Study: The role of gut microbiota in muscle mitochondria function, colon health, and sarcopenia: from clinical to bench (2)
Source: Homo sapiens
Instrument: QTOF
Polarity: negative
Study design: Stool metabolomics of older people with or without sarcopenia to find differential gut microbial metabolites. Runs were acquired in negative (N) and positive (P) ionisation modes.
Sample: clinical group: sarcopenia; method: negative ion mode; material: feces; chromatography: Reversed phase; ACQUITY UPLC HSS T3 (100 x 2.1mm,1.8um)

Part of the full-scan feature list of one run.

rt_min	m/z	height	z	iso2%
5.80	170.885	3.9e2	-	-
5.84	198.907	4.2e2	-	-
5.84	429.194	4.0e2	-	-
5.84	465.321	4.0e2	-	-
5.85	461.948	1.2e3	-	-
5.85	395.080	1.0e3	-	-
5.85	595.231	7.6e2	-	-
5.85	769.359	6.7e2	1	-
5.85	319.094	6.1e2	-	-
5.85	107.051	6.1e2	-	-
5.85	253.123	1.1e3	-	-
5.85	342.098	8.9e2	-	-
5.85	785.353	4.7e2	-	-
5.85	189.056	4.5e2	-	-
5.85	229.144	3.0e2	-	-
5.85	158.847	2.8e2	-	-
5.86	517.242	1.4e3	-	-
5.86	141.017	8.2e2	-	-
5.86	513.342	4.9e2	-	-
5.86	495.197	4.8e2	-	-
5.86	521.220	3.5e2	-	-
5.86	327.124	3.2e2	-	-
5.88	390.118	5.9e2	-	-
5.88	208.134	4.1e2	-	-
5.89	616.046	9.5e2	-	-
5.89	618.045	9.4e2	-	-
5.89	553.174	8.1e2	-	-
5.89	431.012	5.7e2	-	-
5.89	308.144	5.6e2	-	-
5.89	355.148	5.1e2	-	-
5.89	328.129	4.3e2	-	-
5.89	368.138	4.0e2	-	-
5.89	367.207	3.9e2	-	-
5.89	943.449	3.7e2	-	-
5.90	392.228	1.7e3	1	-
5.90	141.043	1.4e3	-	-
5.90	365.209	1.4e3	-	-
5.90	569.199	9.7e2	-	-
5.90	470.274	8.4e2	-	-
5.90	384.163	5.5e2	-	-
